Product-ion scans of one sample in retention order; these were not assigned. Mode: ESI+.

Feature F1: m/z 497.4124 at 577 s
large [over 30%] | 269.135, 437.247
medium [5 to 30%] | 377.197, 393.320, 438.229
small [up to 5%] | 251.127, 270.149, 439.260

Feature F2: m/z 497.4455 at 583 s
large [over 30%] | 437.253, 438.260
medium [5 to 30%] | 269.117, 377.212, 393.265, 478.262, 479.313, 481.306
small [up to 5%] | 190.985, 270.166

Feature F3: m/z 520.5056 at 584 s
large [over 30%] | 502.297
medium [5 to 30%] | 184.064, 503.291

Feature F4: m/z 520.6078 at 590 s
large [over 30%] | 502.296, 503.278
medium [5 to 30%] | 184.062, 229.113, 266.092, 356.328, 504.289
small [up to 5%] | 177.059, 359.256, 501.205

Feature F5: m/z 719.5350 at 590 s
large [over 30%] | 337.241, 497.304
medium [5 to 30%] | 229.108, 328.654, 355.147, 373.070, 515.177, 700.234, 701.221, 702.340

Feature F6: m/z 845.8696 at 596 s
large [over 30%] | 389.166, 557.237, 617.290, 618.282, 785.387, 786.416
medium [5 to 30%] | 390.210, 741.432, 778.377, 787.432

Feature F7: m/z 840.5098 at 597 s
large [over 30%] | 457.156, 660.569, 661.113
medium [5 to 30%] | 455.925, 456.160, 456.794, 457.299, 457.838, 659.779, 660.003

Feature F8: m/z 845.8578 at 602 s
large [over 30%] | 389.159, 617.243, 785.406, 786.397
medium [5 to 30%] | 390.156, 557.242, 618.238, 683.363, 741.386, 787.415

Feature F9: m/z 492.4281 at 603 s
large [over 30%] | 229.086, 457.180
medium [5 to 30%] | 169.087, 230.124, 247.027, 458.074, 474.173, 474.540, 474.809, 475.111

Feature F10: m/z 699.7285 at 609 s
large [over 30%] | 371.134, 513.253
medium [5 to 30%] | 203.018, 351.212, 514.244, 537.308, 538.328, 557.266
small [up to 5%] | 558.254, 681.319

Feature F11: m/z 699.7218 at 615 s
large [over 30%] | 513.250
medium [5 to 30%] | 351.227, 371.155, 372.201, 514.266, 537.319, 538.351, 557.248, 681.262
small [up to 5%] | 202.990

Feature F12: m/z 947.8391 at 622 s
large [over 30%] | 389.178, 575.265, 581.376, 761.400
medium [5 to 30%] | 395.231, 576.241, 759.381, 762.382, 785.495, 909.507

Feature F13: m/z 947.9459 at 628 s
large [over 30%] | 389.160, 575.263, 581.345, 761.410
medium [5 to 30%] | 390.159, 395.233, 576.267, 762.419, 785.495, 909.427

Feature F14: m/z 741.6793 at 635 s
large [over 30%] | 555.204
medium [5 to 30%] | 245.008, 351.225, 413.172, 414.198, 537.317, 556.219, 557.294, 573.207, 599.239

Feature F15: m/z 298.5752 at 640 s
large [over 30%] | 261.165, 279.203
medium [5 to 30%] | 170.022, 183.183, 189.053, 243.124, 247.240, 268.291, 269.251, 280.226

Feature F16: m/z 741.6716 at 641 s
large [over 30%] | 413.195, 555.232
medium [5 to 30%] | 245.054, 351.238, 414.178, 537.332, 556.228, 573.216, 599.254
small [up to 5%] | 557.324

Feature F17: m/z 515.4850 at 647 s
large [over 30%] | 169.144, 187.162, 337.216, 354.984, 496.413, 497.311, 498.195, 505.776, 506.250
medium [5 to 30%] | 354.224

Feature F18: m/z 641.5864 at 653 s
large [over 30%] | 377.230, 413.245, 437.266, 581.345
medium [5 to 30%] | 227.084, 339.096, 414.180, 438.218, 537.337, 582.395

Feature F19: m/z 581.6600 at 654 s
large [over 30%] | 377.233, 413.231
medium [5 to 30%] | 227.134, 378.238, 395.240, 414.253
small [up to 5%] | 191.119, 209.108

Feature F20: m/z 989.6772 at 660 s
large [over 30%] | 389.157, 575.253, 581.362, 615.329, 623.351, 761.414, 801.469, 803.503, 929.543, 930.513

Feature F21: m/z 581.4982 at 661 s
large [over 30%] | 377.217, 378.260, 412.226, 413.252, 466.199, 550.399, 551.326
medium [5 to 30%] | 395.284, 411.277, 465.264

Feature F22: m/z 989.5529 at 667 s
large [over 30%] | 395.244, 581.365, 615.338, 617.279, 767.507, 783.454, 801.489, 802.483, 803.430, 873.389

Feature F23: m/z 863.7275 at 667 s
large [over 30%] | 659.305, 683.314
medium [5 to 30%] | 295.138, 313.162, 337.282, 497.343, 641.265, 660.291, 665.261, 845.430

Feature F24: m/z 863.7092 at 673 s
large [over 30%] | 659.345, 683.174, 683.405
medium [5 to 30%] | 295.140, 313.070, 337.135, 497.309, 523.264, 641.306, 845.436

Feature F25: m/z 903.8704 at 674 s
large [over 30%] | 531.264, 717.383
medium [5 to 30%] | 371.159, 532.242, 718.410, 743.354, 761.359, 866.401, 883.494, 885.488

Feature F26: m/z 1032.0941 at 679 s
large [over 30%] | 389.178, 575.266, 665.392, 803.430, 971.566, 972.523
medium [5 to 30%] | 576.297, 666.346, 804.406, 869.545

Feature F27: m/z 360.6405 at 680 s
large [over 30%] | 268.307
medium [5 to 30%] | 269.292, 341.378, 342.350
small [up to 5%] | 242.272, 259.098

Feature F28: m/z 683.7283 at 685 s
large [over 30%] | 455.247, 623.316
medium [5 to 30%] | 395.215, 396.160, 419.282, 420.249, 456.248, 479.213, 579.365, 624.360

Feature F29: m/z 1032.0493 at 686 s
large [over 30%] | 389.158, 473.220, 575.270, 615.289, 617.279, 659.274, 803.417, 845.453, 971.504, 972.527

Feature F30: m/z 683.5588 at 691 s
large [over 30%] | 419.278, 453.261, 455.280, 479.252, 567.260, 621.309, 623.324, 624.371
medium [5 to 30%] | 568.214, 622.343

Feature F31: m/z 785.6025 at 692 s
large [over 30%] | 395.271, 413.258, 581.355, 599.336
medium [5 to 30%] | 377.289, 396.291, 414.246, 582.304, 600.302, 669.311

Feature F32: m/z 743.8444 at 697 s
large [over 30%] | 229.088, 337.202, 725.346, 726.369
medium [5 to 30%] | 355.133, 371.164, 523.368, 524.269, 565.289, 707.401

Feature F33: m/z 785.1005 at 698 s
large [over 30%] | 395.228, 413.293, 581.340, 582.296, 599.367, 669.387
medium [5 to 30%] | 396.225, 597.344, 600.353, 670.382

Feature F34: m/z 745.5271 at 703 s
large [over 30%] | 355.180, 373.023, 523.259, 541.288, 727.441
medium [5 to 30%] | 337.081, 354.860, 373.245, 540.947, 725.433

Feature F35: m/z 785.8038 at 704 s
large [over 30%] | 395.240, 413.258, 581.333, 599.320, 669.380
medium [5 to 30%] | 396.245, 582.362, 597.326, 600.312, 723.514

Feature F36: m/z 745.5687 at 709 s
large [over 30%] | 371.208, 372.963, 523.277, 541.293, 725.371
medium [5 to 30%] | 355.213, 372.208, 539.282, 726.358, 727.389

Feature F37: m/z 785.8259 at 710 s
large [over 30%] | 395.254, 413.268, 581.358, 599.322, 669.325
medium [5 to 30%] | 396.230, 414.283, 582.331, 597.299, 600.305

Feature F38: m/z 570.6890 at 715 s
large [over 30%] | 553.357
medium [5 to 30%] | 371.202, 372.185, 554.339
small [up to 5%] | 271.205, 283.175, 315.210, 321.262, 465.385, 509.338

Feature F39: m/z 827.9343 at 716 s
large [over 30%] | 395.243, 413.311, 437.264, 599.365, 623.339, 624.352, 767.490, 768.440
medium [5 to 30%] | 563.317, 600.310

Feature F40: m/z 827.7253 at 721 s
large [over 30%] | 395.273, 437.268, 597.383, 623.352, 624.330, 641.344, 711.390, 712.411, 765.483, 767.481

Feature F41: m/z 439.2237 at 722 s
large [over 30%] | 421.314, 422.237
medium [5 to 30%] | 172.060, 225.179, 227.149, 239.113, 251.211, 252.059, 404.241, 423.328

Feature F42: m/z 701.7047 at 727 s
large [over 30%] | 337.233, 497.276, 523.269, 683.310, 684.317
medium [5 to 30%] | 355.175, 505.302, 515.329, 524.242, 665.343

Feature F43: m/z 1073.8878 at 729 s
large [over 30%] | 615.338, 665.357, 843.539, 844.556, 851.525, 1011.652, 1012.598, 1013.560
medium [5 to 30%] | 666.411, 852.492

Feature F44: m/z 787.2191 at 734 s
large [over 30%] | 229.060, 337.094, 414.768, 583.241, 600.296, 769.381
medium [5 to 30%] | 373.195, 414.991, 565.119, 767.266

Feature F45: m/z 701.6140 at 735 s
large [over 30%] | 337.128, 354.969, 497.298, 523.287, 683.344, 684.423
medium [5 to 30%] | 329.241, 355.188, 498.323, 665.296

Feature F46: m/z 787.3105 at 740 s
large [over 30%] | 229.103, 337.262, 355.159, 415.185, 505.264, 523.288, 565.203, 583.268, 751.389, 769.257

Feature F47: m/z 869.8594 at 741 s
large [over 30%] | 413.262, 641.404, 665.364, 809.518, 810.528
medium [5 to 30%] | 419.258, 437.272, 479.275, 605.356, 666.368

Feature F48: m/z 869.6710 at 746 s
large [over 30%] | 437.287, 455.280, 623.380, 641.377, 665.402, 753.384, 809.519, 810.480
medium [5 to 30%] | 605.309, 807.494

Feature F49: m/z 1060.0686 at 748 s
large [over 30%] | 459.227, 623.333, 645.298, 831.512, 999.580
medium [5 to 30%] | 646.279, 832.506, 858.470, 897.553, 1000.604

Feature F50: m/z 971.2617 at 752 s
large [over 30%] | 395.297, 581.360, 597.376, 599.335, 767.467, 783.496, 785.530, 855.526
medium [5 to 30%] | 413.296, 582.359

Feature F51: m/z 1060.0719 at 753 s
large [over 30%] | 459.235, 501.220, 623.364, 645.339, 831.440, 944.667, 945.552, 946.550, 947.504, 999.591

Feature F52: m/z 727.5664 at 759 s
large [over 30%] | 337.173, 354.902, 355.236, 505.213, 523.210, 524.285, 541.339, 709.131, 709.375, 710.391

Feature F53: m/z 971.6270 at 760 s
large [over 30%] | 395.258, 581.366, 599.391, 767.483, 768.477, 785.498, 786.510, 855.526
medium [5 to 30%] | 413.266, 582.341

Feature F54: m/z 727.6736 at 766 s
large [over 30%] | 355.153, 523.262, 541.039, 709.369, 710.396
medium [5 to 30%] | 337.229, 505.299, 524.316, 691.388, 708.703

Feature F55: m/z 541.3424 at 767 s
large [over 30%] | 169.119, 187.101, 354.145, 355.124, 447.190, 523.243
medium [5 to 30%] | 354.781, 521.130, 524.209, 531.671

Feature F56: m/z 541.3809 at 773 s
large [over 30%] | 187.134, 523.287
medium [5 to 30%] | 169.112, 337.146, 354.714, 355.200, 524.262
small [up to 5%] | 151.116, 188.134, 338.184

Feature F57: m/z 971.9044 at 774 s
large [over 30%] | 395.260, 413.270, 581.375, 599.370, 600.344, 767.528, 785.487, 786.570
medium [5 to 30%] | 582.342, 768.494

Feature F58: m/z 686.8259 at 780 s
large [over 30%] | 669.410
medium [5 to 30%] | 459.242, 460.228, 670.318
small [up to 5%] | 265.069, 299.290, 343.196, 371.135, 581.379, 668.626

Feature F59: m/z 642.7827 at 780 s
large [over 30%] | 625.372
medium [5 to 30%] | 221.099, 299.126, 343.241, 415.235, 626.369
small [up to 5%] | 371.194, 416.263, 537.355, 581.313

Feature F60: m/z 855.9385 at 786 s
large [over 30%] | 395.280, 483.261, 581.361, 582.362, 669.406, 767.493
medium [5 to 30%] | 396.207, 484.267, 768.474, 837.485

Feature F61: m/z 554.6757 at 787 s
large [over 30%] | 537.363
medium [5 to 30%] | 327.163, 343.111, 538.365
small [up to 5%] | 539.202

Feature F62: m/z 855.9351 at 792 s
large [over 30%] | 395.279, 483.293, 581.352, 582.383, 669.389, 670.369, 741.451, 767.484
medium [5 to 30%] | 484.268, 837.515

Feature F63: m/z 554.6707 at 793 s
large [over 30%] | 537.366
medium [5 to 30%] | 327.190, 536.899, 538.366
small [up to 5%] | 343.256, 539.342

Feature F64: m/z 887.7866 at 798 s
large [over 30%] | 337.222, 355.201, 523.290, 683.378, 684.379, 709.390, 851.451, 869.445, 870.409
medium [5 to 30%] | 505.303

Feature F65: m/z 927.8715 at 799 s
large [over 30%] | 395.236, 555.357, 581.327, 741.500, 742.499, 767.481, 889.373
medium [5 to 30%] | 369.255, 556.335, 768.480

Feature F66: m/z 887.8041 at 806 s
large [over 30%] | 523.275, 683.350, 709.341, 851.420, 869.481
medium [5 to 30%] | 337.250, 355.230, 505.236, 768.473, 868.901

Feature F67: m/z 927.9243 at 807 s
large [over 30%] | 395.276, 555.344, 565.305, 581.340, 582.348, 741.486, 742.460, 767.494
medium [5 to 30%] | 865.569, 889.529

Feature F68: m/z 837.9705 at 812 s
large [over 30%] | 483.265, 563.328, 669.413, 670.374
medium [5 to 30%] | 377.278, 395.244, 484.277, 564.324, 581.347, 749.489

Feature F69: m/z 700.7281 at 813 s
large [over 30%] | 683.435
medium [5 to 30%] | 313.271, 357.202, 459.262, 595.396, 684.419
small [up to 5%] | 265.113, 309.151, 460.203, 639.311

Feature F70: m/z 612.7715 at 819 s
large [over 30%] | 595.360
medium [5 to 30%] | 313.234, 357.234, 371.223, 596.319
small [up to 5%] | 221.139, 507.370, 597.383

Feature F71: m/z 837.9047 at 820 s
large [over 30%] | 483.301, 563.318, 669.391
medium [5 to 30%] | 297.138, 395.214, 484.314, 564.322, 670.322, 820.318, 835.608

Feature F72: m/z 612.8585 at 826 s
large [over 30%] | 595.383
medium [5 to 30%] | 255.243, 283.235, 307.313, 356.063, 357.087, 415.137, 594.410, 596.369, 597.333

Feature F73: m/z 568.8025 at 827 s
large [over 30%] | 551.369, 552.397
medium [5 to 30%] | 283.200, 311.272, 313.311, 327.138, 371.151, 553.378
small [up to 5%] | 265.110, 555.910

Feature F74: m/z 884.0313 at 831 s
large [over 30%] | 395.224, 511.323, 581.342, 697.406, 698.422
medium [5 to 30%] | 396.293, 512.335, 582.369, 767.430, 865.583

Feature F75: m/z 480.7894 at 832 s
large [over 30%] | 463.352, 465.336
medium [5 to 30%] | 283.119, 462.997, 464.375
small [up to 5%] | 435.354, 461.313, 462.475

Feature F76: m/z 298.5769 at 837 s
large [over 30%] | 110.022, 175.140, 239.210, 255.198, 270.209, 279.216, 280.298
medium [5 to 30%] | 142.053, 165.022, 240.186

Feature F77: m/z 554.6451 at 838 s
large [over 30%] | 270.282, 283.256, 296.299, 297.322, 298.263, 311.264, 537.316
medium [5 to 30%] | 371.184, 535.411, 538.341

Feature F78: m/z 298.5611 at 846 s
large [over 30%] | 279.207
medium [5 to 30%] | 123.147, 131.115, 253.118, 255.138, 255.959, 260.865, 270.284, 271.241, 278.240

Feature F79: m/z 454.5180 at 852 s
large [over 30%] | 324.311, 396.395
medium [5 to 30%] | 325.324, 350.426, 382.407, 397.393, 435.279
small [up to 5%] | 239.136, 322.337, 351.395

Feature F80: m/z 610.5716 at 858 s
large [over 30%] | 355.030
medium [5 to 30%] | 268.960, 284.952, 356.050, 357.040
small [up to 5%] | 270.928, 285.957

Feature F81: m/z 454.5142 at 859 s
large [over 30%] | 324.299, 396.377
medium [5 to 30%] | 322.261, 325.352, 350.355, 351.353, 382.294, 397.313
small [up to 5%] | 323.297, 383.359

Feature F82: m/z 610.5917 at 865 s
large [over 30%] | 355.025
medium [5 to 30%] | 268.929, 284.972, 285.929, 356.018, 357.021
small [up to 5%] | 269.929, 270.928, 311.314, 593.118

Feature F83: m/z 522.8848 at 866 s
large [over 30%] | 151.058, 270.294, 298.351
medium [5 to 30%] | 252.943, 275.193, 296.323, 299.310, 316.096, 504.310, 507.290

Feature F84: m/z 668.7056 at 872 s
large [over 30%] | 283.304, 311.351, 593.425, 594.402
medium [5 to 30%] | 284.269, 309.332, 312.278, 557.307, 631.343, 651.540

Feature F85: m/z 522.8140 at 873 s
large [over 30%] | 270.323, 298.341, 504.274, 505.265
medium [5 to 30%] | 299.329, 487.262, 504.933, 505.448, 506.261, 507.346

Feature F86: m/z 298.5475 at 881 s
large [over 30%] | 109.123, 135.021, 138.022, 206.765, 220.084, 239.085, 242.053, 250.803, 278.989, 280.177

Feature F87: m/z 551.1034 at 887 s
large [over 30%] | 298.341, 535.357
medium [5 to 30%] | 283.206, 299.356
small [up to 5%] | 296.346, 491.413

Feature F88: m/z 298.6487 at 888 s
large [over 30%] | 161.177, 217.022, 253.084, 279.236, 280.262, 281.211
medium [5 to 30%] | 150.115, 179.178, 206.834, 263.147

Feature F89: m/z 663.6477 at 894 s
large [over 30%] | 551.264, 552.304, 607.293, 608.327
medium [5 to 30%] | 233.101, 253.151, 371.270, 405.487, 489.392, 495.268

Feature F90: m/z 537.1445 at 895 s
large [over 30%] | 467.347, 468.318
medium [5 to 30%] | 255.132, 469.348
small [up to 5%] | 197.127, 256.088, 519.375, 520.574

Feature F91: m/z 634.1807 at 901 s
large [over 30%] | 233.134, 283.328
medium [5 to 30%] | 263.093, 284.307, 348.756, 404.282, 570.352, 597.450, 615.264, 622.204

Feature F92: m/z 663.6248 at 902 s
large [over 30%] | 551.332, 552.279, 607.334, 608.294
medium [5 to 30%] | 283.237, 284.273, 489.378, 495.243, 496.304, 543.400

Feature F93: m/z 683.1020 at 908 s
large [over 30%] | 233.115, 234.061, 291.182, 407.097, 474.726, 598.236, 657.497, 659.398, 665.283, 672.262

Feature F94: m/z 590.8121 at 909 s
large [over 30%] | 323.325, 573.295
medium [5 to 30%] | 324.317, 572.620, 574.289
small [up to 5%] | 325.264, 575.145

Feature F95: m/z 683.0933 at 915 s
large [over 30%] | 233.081, 367.124, 429.046, 457.241, 463.335, 465.265, 658.479, 664.435, 666.201, 674.401

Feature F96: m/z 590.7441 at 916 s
large [over 30%] | 323.294, 324.280, 573.303
medium [5 to 30%] | 255.246, 572.248, 573.974, 574.287, 574.998
small [up to 5%] | 283.247, 325.257

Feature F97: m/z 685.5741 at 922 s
large [over 30%] | 405.198, 515.356
medium [5 to 30%] | 383.386, 384.161, 493.443, 494.366, 572.179, 592.118, 666.481, 677.359

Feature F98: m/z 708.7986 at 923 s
large [over 30%] | 607.351, 663.423, 664.363
medium [5 to 30%] | 510.489, 608.402
small [up to 5%] | 528.471, 551.311

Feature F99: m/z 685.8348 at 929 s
large [over 30%] | 232.970, 233.152, 429.106, 476.722, 515.252, 614.297, 667.957, 668.374, 674.741, 676.275

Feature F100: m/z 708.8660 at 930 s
large [over 30%] | 607.305, 663.405, 664.349
medium [5 to 30%] | 608.316
small [up to 5%] | 609.409

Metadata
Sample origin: Fungi
Instrument: amaZon X
Preparation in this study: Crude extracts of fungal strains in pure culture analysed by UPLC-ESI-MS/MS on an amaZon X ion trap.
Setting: root endosphere isolate
Material: crude extract of pure fungal culture
Method: UPLC-ESI-MS/MS, amaZon X
Data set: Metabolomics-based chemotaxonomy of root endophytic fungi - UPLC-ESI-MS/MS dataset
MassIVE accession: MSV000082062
